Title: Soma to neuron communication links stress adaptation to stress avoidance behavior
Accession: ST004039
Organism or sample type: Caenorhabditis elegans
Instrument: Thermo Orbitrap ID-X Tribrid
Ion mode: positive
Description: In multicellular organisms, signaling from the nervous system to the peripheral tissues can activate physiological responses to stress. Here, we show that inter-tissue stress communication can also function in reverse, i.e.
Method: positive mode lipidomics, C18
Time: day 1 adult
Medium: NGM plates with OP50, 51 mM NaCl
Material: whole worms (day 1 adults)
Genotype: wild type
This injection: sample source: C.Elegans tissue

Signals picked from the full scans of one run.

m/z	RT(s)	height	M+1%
396.3319	116	2.2e5	-
430.9606	116	1.6e5	79
286.2740	118	1.1e6	23
335.2792	118	1.8e5	-
282.2428	118	1.5e5	-
567.3639	119	7.0e5	35
476.2768	119	4.9e5	34
438.2613	119	2.5e5	-
286.1567	119	2.0e5	-
468.3084	121	1.8e6	27
267.1719	121	8.7e5	14
269.2475	121	4.5e5	21
328.2036	121	2.6e5	-
291.2530	121	2.2e5	-
528.2719	121	2.1e5	-
373.2615	121	1.7e5	-
352.3057	121	1.5e5	-
506.3236	122	5.7e5	24
398.3264	124	7.0e5	25
334.1780	124	4.5e5	-
448.3421	125	4.8e5	39
426.2615	129	8.8e5	20
682.3713	129	2.6e5	-
292.2246	129	2.5e5	-
279.1486	129	2.3e5	-
326.2689	129	1.5e5	-
324.2169	130	2.2e6	22
395.0998	130	4.6e5	26
313.2375	130	2.4e5	-
366.2639	130	1.7e5	-
301.1525	130	1.6e5	-
317.1149	132	1.8e6	20
579.2928	132	1.7e6	41
399.2505	132	1.3e6	21
332.3311	132	6.2e5	32
270.2791	132	3.3e5	-
566.4413	132	2.8e5	-
377.1271	132	2.6e5	-
503.2960	132	2.6e5	-
421.2326	132	1.6e5	-
486.3553	132	1.6e5	-
494.3240	133	2.1e6	29
386.3264	133	1.0e6	22
258.2427	135	9.0e5	15
566.3216	135	3.5e5	36
314.2689	135	2.1e5	-
400.3056	136	1.9e5	-
352.2516	136	1.6e5	-
320.2584	138	3.7e5	18
295.2631	138	3.5e5	-
498.3999	138	2.8e5	33
434.2383	138	2.3e5	-
351.2528	138	2.1e5	-
692.3920	138	1.7e5	-
542.4261	139	2.0e5	30
598.3821	139	1.7e5	78
642.3768	139	1.7e5	47
424.3421	141	1.6e6	30
452.2770	141	2.4e5	-
391.3206	141	2.3e5	-
532.3385	141	2.0e5	39
502.2925	142	8.2e5	-
300.3261	142	2.2e5	-
351.2894	142	2.2e5	-
504.3062	144	5.0e5	30
706.4078	144	4.8e5	43
454.3738	144	3.6e5	-
410.3476	145	3.9e5	25
682.4077	145	2.0e5	-
355.2843	145	1.9e5	-
513.8091	147	2.7e5	65
366.3214	147	2.0e5	-
1026.6111	147	1.8e5	-
272.2948	148	1.0e6	16
337.2737	148	3.3e5	-
655.3983	148	2.4e5	-
349.2949	148	2.4e5	-
500.2750	148	2.1e5	-
296.2584	150	1.1e6	22
542.3218	150	9.8e5	34
318.1911	150	8.4e5	-
305.2686	150	3.1e5	-
440.2772	151	1.7e6	24
436.2540	153	3.9e5	-
388.2330	153	2.4e5	-
330.1911	153	1.8e5	-
416.3005	153	1.8e5	-
360.2381	154	3.5e5	-
414.3214	154	1.6e5	-
326.3782	156	3.8e5	-
634.4524	156	1.9e5	41
600.4683	156	1.6e5	-
344.2068	157	2.6e5	-
314.3054	157	1.9e5	-
655.9000	157	1.7e5	-
478.2927	159	1.7e6	-
258.2791	159	1.6e6	17
445.6361	159	4.1e5	84
432.2955	159	3.2e5	25
590.4265	159	2.4e5	32
556.4420	159	2.3e5	-
369.2267	159	1.5e5	-
450.3577	160	3.7e5	36
618.3759	160	2.3e5	47
512.4156	162	2.4e5	36
284.3312	162	1.8e5	-
306.2403	163	8.1e5	17
506.2866	163	3.7e5	36
546.3999	163	2.5e5	-
564.2958	163	2.0e5	49
592.3272	163	1.8e5	-
346.2741	165	1.2e6	24
667.9506	165	9.7e5	81
368.2562	165	3.2e5	-
468.3894	165	3.0e5	28
389.2539	165	2.2e5	67
570.8250	165	2.2e5	78
318.2275	165	2.0e5	-
583.3772	167	1.8e6	75
1165.7472	167	7.4e5	57
424.3633	167	2.5e5	-
502.3739	167	2.3e5	-
466.2927	168	2.1e6	25
325.2737	168	3.0e5	-
548.3793	168	2.9e5	-
488.2743	168	1.9e5	-
504.3080	170	9.8e5	29
458.3476	170	1.7e5	-
530.3217	171	1.5e6	36
568.3372	171	3.8e5	35
281.2475	171	2.2e5	-
380.3370	171	1.7e5	-
309.2788	173	5.9e5	-
323.2773	173	2.2e5	-
363.3105	173	1.6e5	-
400.3421	174	1.4e6	23
575.3227	174	8.5e5	-
615.3461	174	7.0e5	-
786.5030	174	4.3e5	47
307.2631	174	3.0e5	22
327.3370	174	2.0e5	-
393.7552	174	1.7e5	-
506.2962	174	1.7e5	-
272.2584	176	5.0e5	-
352.2330	176	3.1e5	-
452.2490	176	2.4e5	-
311.1855	176	1.9e5	-
322.2740	177	1.2e6	-
402.3577	177	9.6e5	24
344.2560	177	2.1e5	-
636.3866	179	1.6e5	-
574.3194	180	2.2e6	-
504.3074	180	4.0e5	-
644.3966	180	3.4e5	38
579.2747	180	3.1e5	35
423.2198	180	3.1e5	26
616.3491	180	2.7e5	-
746.4395	180	2.0e5	40
494.3236	180	1.9e5	-
527.4346	180	1.5e5	-
606.3758	182	3.2e5	38
319.2843	182	1.7e5	-
557.2928	183	4.0e5	42
534.3545	183	2.6e5	35
703.9564	183	2.0e5	-
668.4521	185	6.2e5	-
468.9711	185	2.3e5	104
353.3524	185	2.0e5	-
370.3679	186	2.6e5	-
389.5881	186	2.1e5	-
1165.7468	188	1.0e6	69
518.3215	188	2.5e5	-
787.5264	188	2.3e5	86
270.2791	188	2.2e5	-
525.3535	188	1.8e5	99
702.9531	189	5.2e5	79
676.4179	189	1.7e5	-
303.2317	189	1.5e5	-
755.4687	191	1.6e5	-
298.2740	192	1.6e6	20
482.4050	192	5.3e5	-
438.3788	192	5.3e5	-
316.2845	192	1.7e5	-
339.2893	194	8.7e5	19
502.2905	194	6.1e5	26
1008.7000	194	3.3e5	-
684.4232	194	1.9e5	-
996.6003	195	1.7e6	58
896.4634	195	7.5e5	45
1001.6571	195	2.9e5	57
1018.5819	195	2.2e5	-
443.3343	195	1.6e5	-
1050.7472	197	9.7e5	68
1057.7911	197	7.6e5	49
1043.7032	197	4.0e5	61
587.4525	197	3.5e5	-
550.3751	197	2.5e5	-
580.4082	197	2.4e5	-
476.2747	197	1.8e5	-
360.3625	197	1.6e5	-
394.3526	198	4.1e5	23
316.3209	198	3.4e5	-
377.3261	198	2.8e5	-
567.3547	198	1.8e5	-
428.3733	198	1.6e5	-
383.3308	198	1.6e5	-
658.4076	198	1.5e5	-
396.3948	200	2.6e5	-
786.5029	201	5.6e5	48
444.2955	201	2.0e5	-
286.2739	203	2.8e5	-
452.3733	203	2.5e5	-
620.3920	205	1.1e6	37
508.3393	205	4.6e5	27
393.3363	205	2.7e5	32
350.3265	205	1.7e5	-
289.2737	205	1.7e5	-
502.2905	206	5.8e5	-
333.2999	206	2.3e5	-
702.4335	206	2.3e5	-
310.2741	208	2.9e5	-
492.2803	208	2.2e5	-
486.3448	208	2.1e5	-
439.3030	209	1.6e6	25
417.3211	209	1.2e6	24
462.3789	209	1.1e6	22
357.2999	209	1.1e6	27
434.3475	209	5.5e5	-
425.7749	209	2.2e5	-
747.4812	209	2.1e5	-
410.3629	209	2.0e5	-
739.9717	209	1.9e5	69
475.3737	209	1.8e5	-
265.2526	209	1.8e5	-
548.3709	211	1.9e6	32
617.3562	211	1.5e6	33
378.2122	211	1.2e6	-
324.2897	211	7.2e5	20
506.3232	211	5.2e5	37
563.3517	211	3.9e5	-
655.3982	211	3.5e5	-
585.3336	211	3.1e5	-
323.2944	211	2.6e5	-
548.3006	212	1.8e6	37
589.3273	212	1.0e6	36
532.3377	212	6.7e5	-
672.4234	212	5.0e5	37
439.3895	212	4.6e5	-
337.2737	212	3.0e5	-
379.3206	212	1.7e5	-
618.3788	214	9.8e5	41
796.9874	214	3.8e5	90
352.3210	214	3.3e5	-
632.3944	214	3.0e5	49
746.9796	214	2.2e5	39
604.3626	214	2.1e5	-
335.2945	214	1.8e5	-
275.2581	214	1.7e5	-
786.4704	214	1.6e5	-
553.2558	214	1.5e5	-
662.4036	215	7.1e5	44
648.4235	215	2.8e5	59
314.2690	215	2.1e5	-
398.3628	215	2.0e5	-
446.3476	215	1.6e5	-
712.4142	217	4.0e5	73
528.4621	217	3.9e5	-
614.4836	217	2.8e5	42
347.1957	217	2.7e5	-
407.3519	217	2.3e5	-
646.4074	217	2.2e5	-
664.4195	217	1.9e5	-
608.3922	217	1.8e5	-
439.3782	217	1.6e5	-
490.2905	218	7.5e5	31
447.3103	218	5.5e5	23
311.2944	218	4.0e5	-
570.4575	218	3.5e5	39
506.3231	218	3.4e5	-
346.2951	218	2.9e5	-
892.5325	218	2.6e5	-
466.4254	218	2.0e5	-
397.3311	218	1.6e5	-
809.5397	220	1.2e6	93
540.0288	220	6.9e5	109
526.4313	220	4.7e5	-
658.5099	220	1.8e5	-
500.4310	220	1.7e5	-
483.6466	221	7.9e5	90
844.5422	221	7.1e5	93
563.3643	221	5.1e5	-
874.5226	221	3.0e5	51
619.7463	221	2.8e5	133
564.0327	221	2.3e5	-
929.1157	221	2.2e5	117
337.3101	221	2.2e5	-
690.4340	221	1.7e5	-
660.4228	221	1.7e5	-
869.5367	221	1.6e5	-
438.3939	223	3.0e5	-
456.4047	223	2.1e5	-
866.5175	223	1.7e5	-
606.3760	223	1.7e5	-
441.3210	224	2.2e6	27
724.4102	224	2.2e6	43
504.3896	224	2.1e6	28
481.3135	224	1.9e6	24
381.2999	224	1.2e6	19
680.3475	224	1.2e6	39
686.4389	224	1.2e6	45
459.3317	224	1.0e6	31
251.2369	224	1.0e6	20
738.4260	224	9.4e5	42
659.2874	224	9.1e5	34
351.2894	224	8.6e5	28
312.2897	224	7.5e5	-
695.3586	224	7.3e5	-
517.3846	224	7.3e5	-
464.3134	224	5.6e5	-
890.5170	224	4.6e5	62
662.4391	224	4.5e5	42
396.3472	224	4.3e5	29
315.2318	224	3.9e5	-
710.3946	224	3.4e5	-
716.3560	224	3.3e5	-
546.4366	224	3.1e5	-
399.3104	224	2.9e5	-
381.3362	224	2.6e5	-
502.3735	224	2.5e5	-
850.5223	224	2.0e5	-
600.4680	224	1.7e5	-
702.5355	224	1.6e5	-
368.3159	224	1.6e5	-
283.2631	226	6.0e5	-
466.3292	226	5.9e5	-
868.5331	226	2.9e5	-
426.3941	226	2.9e5	-
353.3050	226	2.1e5	-
428.3369	226	2.0e5	-
484.4360	226	1.8e5	-
482.4202	226	1.6e5	-
558.3529	227	1.8e6	29
492.3684	227	1.3e6	30
315.2530	227	8.4e5	-
1448.9252	227	7.2e5	90
469.2925	227	6.8e5	-
320.2584	227	4.9e5	-
464.3367	227	3.0e5	-
505.3641	227	2.9e5	-
265.2526	227	2.2e5	-
362.9868	227	1.6e5	-
363.2377	227	1.5e5	-
354.3447	227	1.5e5	-
321.2424	229	1.1e6	25
286.3104	229	4.0e5	-
818.4970	229	2.7e5	68
427.2641	229	2.2e5	121
698.4388	229	1.9e5	-
1023.6514	229	1.5e5	-
1279.7787	230	1.1e6	76
634.4076	230	7.0e5	38
415.3206	230	4.2e5	-
330.3366	230	2.4e5	-
355.3682	230	2.4e5	-
626.3879	230	2.1e5	57
672.5254	230	1.8e5	-
407.2556	232	4.9e5	-
470.3240	232	3.1e5	-
712.4548	232	2.4e5	-
522.3549	233	3.2e5	-
796.9871	233	2.4e5	98
299.2580	233	2.2e5	-
354.3367	233	2.1e5	-
674.4389	233	1.6e5	-
454.3890	235	5.6e5	36
1069.6817	235	4.5e5	-
535.3442	235	3.7e5	50
516.3057	235	3.5e5	-
938.5762	235	3.3e5	89
444.4046	235	2.3e5	-
628.4994	235	2.2e5	-
888.5689	235	2.1e5	116
853.5418	235	1.7e5	-
854.0029	236	3.6e5	99
584.4731	236	2.8e5	42
803.9952	236	2.4e5	97
256.2635	236	2.3e5	-
676.4179	236	1.9e5	-
423.3831	236	1.7e5	-
986.6333	238	4.4e5	-
658.0913	238	3.7e5	-
987.1350	238	2.2e5	-
714.1392	238	1.7e5	142
546.3528	239	4.4e5	-
540.4469	239	3.3e5	31
326.3054	241	9.1e5	-
508.3392	241	3.1e5	-
512.4673	241	2.9e5	-
427.3030	241	1.9e5	-
550.3868	242	2.1e6	41
